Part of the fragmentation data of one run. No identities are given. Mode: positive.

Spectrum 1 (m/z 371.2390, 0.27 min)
76.949 3
96.079 4
98.062 3
117.956 3
118.086 80
119.091 7
123.053 4
136.050 5
140.068 36
162.051 5
164.922 3
167.117 13
168.117 4
185.099 3
191.077 3
194.128 27
195.112 100
196.115 12
197.118 3
200.040 3
214.002 4
220.105 3
237.131 10
254.160 92
255.162 7
256.166 3
257.100 11
258.110 3

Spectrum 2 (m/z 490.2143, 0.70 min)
102.054 16
116.036 8
129.064 9
130.067 9
133.059 13
141.101 14
147.078 13
169.096 19
171.077 28
185.095 8
189.085 42
203.103 100
209.060 13
211.110 15
217.081 58
221.147 9
223.105 10
228.132 13
242.040 8
242.111 8
244.094 14
259.101 10
260.124 8
272.084 9
274.140 12
354.941 10
403.061 8
417.150 8

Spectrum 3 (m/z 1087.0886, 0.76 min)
120.081 8
121.082 3
147.112 3
165.099 3
166.085 24
167.086 5
188.061 3
309.113 3
369.179 2
525.075 3
612.610 3
922.009 100
923.013 25
923.159 4
924.026 3
925.014 3

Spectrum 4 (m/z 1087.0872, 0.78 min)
91.955 2
120.081 8
166.086 12
167.091 2
222.049 3
233.099 2
452.220 2
556.967 3
613.584 2
695.682 2
921.042 2
922.009 100
922.201 2
923.012 21
924.011 8

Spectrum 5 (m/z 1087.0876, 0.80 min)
120.078 4
166.086 20
167.088 4
188.069 8
268.927 2
379.834 2
399.158 2
745.093 2
866.460 2
922.008 100
922.658 1
923.012 31
924.014 4
924.113 1
927.291 2

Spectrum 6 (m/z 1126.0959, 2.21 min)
63.019 4
76.916 4
146.063 7
147.071 4
148.059 4
171.810 6
173.029 6
187.201 5
188.069 44
189.071 7
203.049 4
205.041 5
205.098 100
206.101 5
280.143 6
358.211 4
568.232 4
605.453 5
699.342 5
705.226 4
748.086 5
761.275 4
829.690 4
854.617 5
921.994 12
922.988 5
960.902 6
961.709 6

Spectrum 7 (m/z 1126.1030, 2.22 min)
44.973 4
57.975 4
103.045 5
118.069 7
121.112 5
145.084 4
146.061 4
147.059 4
159.094 5
170.061 4
170.860 4
188.004 4
188.070 66
189.068 9
203.050 4
205.096 100
206.099 12
207.081 5
227.085 6
280.129 4
354.252 4
515.057 4
551.240 5
556.208 5
647.683 5
922.015 13
923.008 7
944.012 4

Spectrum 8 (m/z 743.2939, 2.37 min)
126.053 19
127.059 13
148.057 11
167.826 14
168.063 56
169.068 10
187.078 10
227.081 11
228.087 23
318.120 100
319.123 22
320.127 17
336.126 17
344.163 13
358.207 11
360.185 11
400.125 11
415.236 11
430.359 14
458.110 10
470.243 12
521.052 10
521.194 22
521.244 10
522.082 10
524.297 10
538.290 10
539.200 10

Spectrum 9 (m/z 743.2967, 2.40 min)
103.043 8
127.082 9
135.128 8
138.056 13
151.061 9
168.064 21
188.070 9
205.101 8
210.069 8
211.083 8
222.097 13
227.084 8
228.085 38
240.135 8
269.166 8
302.097 10
314.178 8
318.118 100
319.120 16
320.122 9
384.233 9
462.076 10
515.269 9
517.270 9
521.193 18
530.226 8
542.190 8
625.709 9

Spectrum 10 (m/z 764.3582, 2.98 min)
215.138 72
216.140 14
240.098 11
244.124 16
247.118 12
260.126 12
269.195 11
315.173 16
318.129 15
333.148 12
445.182 11
449.209 20
455.212 29
455.273 15
456.226 15
475.695 11
477.193 18
505.197 13
516.251 15
518.244 12
537.770 14
578.294 16
641.813 19
642.329 14
700.360 13
729.350 11
762.360 14
764.362 100

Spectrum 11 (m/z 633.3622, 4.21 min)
86.092 14
173.125 14
197.128 17
213.084 27
213.125 67
214.123 15
214.153 14
215.139 14
229.158 18
230.110 100
231.121 28
235.146 14
244.128 37
249.158 18
259.134 14
263.144 19
286.029 16
312.193 16
326.203 28
337.219 16
340.152 25
360.194 15
376.179 14
389.166 15
440.250 21
537.303 17
609.337 24
625.354 15

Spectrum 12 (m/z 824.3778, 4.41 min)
115.085 18
116.075 17
199.140 19
217.132 18
229.155 37
230.116 39
230.172 19
231.111 17
244.128 100
245.125 34
360.189 44
426.212 18
440.256 23
442.244 17
447.152 21
463.252 19
491.182 19
543.764 20
550.285 21
562.211 30
617.150 21
656.310 22
657.315 23
668.370 24
738.395 18
739.601 19
792.865 19
822.438 37

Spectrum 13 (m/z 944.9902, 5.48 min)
83.051 20
113.026 17
128.915 16
129.053 27
130.060 17
161.073 17
163.062 26
163.148 16
164.153 19
203.182 31
217.198 20
229.206 22
247.210 22
248.205 17
256.093 19
301.148 16
339.090 16
365.323 16
381.332 17
404.350 18
405.350 20
423.360 84
423.430 21
424.360 67
441.371 100
442.379 48
599.400 21
797.464 25

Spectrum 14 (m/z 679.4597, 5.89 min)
112.988 15
149.011 10
190.018 12
219.020 10
238.966 10
295.137 9
305.997 10
389.052 8
395.157 8
417.991 8
474.966 14
487.166 13
490.172 13
491.136 12
493.995 11
496.969 14
498.925 8
501.001 9
502.457 9
504.174 9
529.919 10
546.991 10
547.107 9
551.772 11
554.479 11
661.036 16
663.441 8
679.458 100

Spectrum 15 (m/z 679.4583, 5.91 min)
115.959 9
124.077 10
131.000 6
150.931 7
160.816 6
164.925 8
224.974 6
242.755 6
250.966 8
323.921 6
326.024 6
339.045 6
361.151 8
369.239 7
437.486 11
438.251 7
454.060 6
457.484 6
513.920 8
527.259 8
528.826 7
528.982 8
548.503 6
553.159 9
573.213 6
606.098 7
665.019 6
679.461 100

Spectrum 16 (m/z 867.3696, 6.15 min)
129.057 2
140.062 1
166.977 2
278.777 2
355.155 2
429.737 2
437.192 4
449.193 1
452.367 2
453.166 100
453.237 1
453.869 1
453.950 1
454.168 24
454.708 2
455.166 15
456.166 2
490.264 1
520.684 1
527.835 2
586.776 2
635.197 1
641.732 1
679.995 2
696.065 2
704.034 1
767.810 2
794.893 1

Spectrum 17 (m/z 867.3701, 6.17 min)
130.062 3
134.987 4
191.121 3
212.037 4
228.975 3
229.113 3
240.952 4
270.972 4
271.038 3
276.015 4
346.387 4
353.979 3
415.212 3
438.191 5
453.165 100
453.243 4
453.303 3
454.169 22
455.165 10
457.204 5
545.133 3
653.097 3
656.475 3
675.203 4
741.110 3
786.792 3
824.031 3
865.261 4

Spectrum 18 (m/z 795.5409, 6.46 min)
151.007 15
229.125 15
245.105 12
259.092 13
284.330 23
313.353 16
320.228 16
349.264 14
357.139 30
357.169 18
391.086 14
411.162 12
471.054 13
490.964 17
500.244 15
515.043 11
516.971 12
530.267 11
605.912 11
641.097 13
641.797 11
666.989 12
722.183 11
749.005 11
751.041 17
755.056 14
774.583 13
795.550 100

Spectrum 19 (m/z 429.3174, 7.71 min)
86.096 15
155.957 14
175.967 11
176.987 12
195.105 16
204.873 14
213.958 10
254.318 9
262.129 9
262.892 13
270.737 15
283.276 13
285.089 13
286.965 10
301.279 15
309.075 14
314.904 10
324.321 11
325.325 9
330.173 11
343.214 11
361.273 11
369.350 18
373.229 10
412.397 10
414.289 8
427.301 20
429.318 100

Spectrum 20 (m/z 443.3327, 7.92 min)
121.099 9
136.920 12
145.110 14
149.074 8
157.079 6
184.977 12
198.992 7
209.115 12
227.129 8
260.111 9
264.073 10
272.844 6
295.315 6
307.958 12
316.005 7
317.141 6
317.194 9
331.210 8
341.186 12
349.293 8
353.228 10
355.218 7
381.203 10
408.398 6
441.286 8
443.333 100

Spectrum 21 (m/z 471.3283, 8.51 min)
90.974 15
107.967 13
131.093 15
157.079 11
165.090 25
171.081 10
177.045 12
181.129 17
182.949 10
189.011 14
199.972 9
217.077 10
227.201 15
236.123 11
251.047 17
285.125 9
298.923 10
300.272 11
304.798 12
307.104 26
307.149 11
311.288 10
363.174 18
363.213 19
368.350 12
429.358 12
453.171 14
471.328 100

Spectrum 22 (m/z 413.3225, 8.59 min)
107.085 7
142.946 7
145.060 10
161.095 9
186.114 11
187.048 15
191.099 8
229.059 12
233.044 13
241.181 10
262.248 12
283.262 8
299.249 9
300.258 11
301.117 9
315.144 14
339.975 16
344.838 13
352.391 16
366.403 6
370.134 6
410.486 10
411.352 16
411.388 14
413.327 100

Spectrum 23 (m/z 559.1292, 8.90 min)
166.874 7
177.113 9
199.129 8
223.061 7
226.949 8
232.123 9
262.168 8
267.996 8
280.992 10
282.052 7
283.262 8
294.227 10
305.045 7
316.189 6
356.066 8
357.076 7
358.072 14
373.129 9
390.265 10
424.249 6
447.139 6
454.234 9
466.548 7
475.318 8
490.978 8
518.342 7
521.347 7
559.131 100

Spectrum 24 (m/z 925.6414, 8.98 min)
69.013 6
133.083 5
219.141 3
226.264 4
236.964 3
238.951 4
260.163 7
297.081 4
301.207 4
343.132 4
465.355 4
495.402 4
515.264 4
564.500 4
648.676 4
719.505 4
763.496 4
835.593 4
867.503 4
921.894 4
922.007 100
922.178 5
923.011 36
923.128 4
923.201 4
923.644 4
924.033 10
925.646 15

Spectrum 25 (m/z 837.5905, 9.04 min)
171.055 11
175.095 11
178.120 10
186.899 9
215.131 8
227.917 11
265.172 11
267.902 9
285.921 10
291.210 11
315.327 11
319.183 11
325.217 8
343.133 10
363.308 12
492.150 10
493.143 10
500.147 9
555.472 12
564.216 11
585.828 10
593.373 9
597.384 9
736.469 10
823.426 9
834.647 10
835.628 10
837.590 100

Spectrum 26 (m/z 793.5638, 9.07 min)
112.088 11
130.105 11
130.157 11
131.116 10
134.074 11
175.964 9
184.070 9
184.888 10
251.133 13
291.216 10
330.169 9
357.124 12
369.163 9
385.180 10
405.350 12
459.276 9
547.447 11
551.495 11
607.401 10
608.371 10
631.300 10
659.407 9
663.463 15
718.816 9
726.443 11
728.291 10
751.068 10
793.563 100

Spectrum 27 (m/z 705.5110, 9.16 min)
77.014 4
82.075 4
87.043 5
91.036 4
97.107 5
132.072 4
137.136 4
184.071 19
188.137 4
195.001 5
207.213 4
293.157 8
314.206 4
342.778 4
355.077 4
360.785 4
427.395 5
459.315 5
495.259 6
526.073 5
551.338 6
552.341 4
563.504 15
607.391 9
663.450 6
663.507 4
703.696 4
705.510 100

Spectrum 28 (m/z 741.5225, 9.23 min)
87.047 16
95.085 14
117.090 16
120.967 25
122.057 13
127.053 14
141.125 14
163.146 13
164.009 100
216.934 17
256.230 15
284.823 14
300.827 15
350.271 15
380.896 14
381.293 27
391.279 13
434.294 13
444.223 14
577.521 51
578.524 29
579.517 14
599.498 33
603.535 29
697.473 56
698.482 17
699.494 14
741.525 40

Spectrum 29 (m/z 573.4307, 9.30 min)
111.136 7
183.054 7
187.138 7
192.084 6
227.128 6
284.293 5
315.232 7
318.214 5
322.048 5
322.819 6
327.181 5
332.133 6
353.661 5
354.858 6
357.158 6
369.174 5
383.298 5
406.331 6
451.272 5
485.859 5
515.331 6
527.350 6
538.774 6
555.429 6
562.408 6
563.870 6
571.409 5
573.434 100

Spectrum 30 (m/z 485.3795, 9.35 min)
136.118 8
184.887 8
188.089 4
217.024 5
225.069 10
228.226 6
247.104 4
250.166 5
261.119 4
289.174 6
338.811 4
342.200 3
343.131 4
345.244 10
352.802 9
353.287 8
386.980 6
389.990 5
425.220 4
435.293 8
451.222 5
465.427 5
482.255 5
482.360 5
482.522 4
483.308 6
485.380 100

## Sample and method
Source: Staphylococcus aureus
Mass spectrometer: maXis
Preparation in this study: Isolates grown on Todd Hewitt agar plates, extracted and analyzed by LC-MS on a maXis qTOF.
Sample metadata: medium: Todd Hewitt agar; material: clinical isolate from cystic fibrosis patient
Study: CF Strains Todd Hewitt Agar
Tags: Cystic fibrosis, bacterial isolates
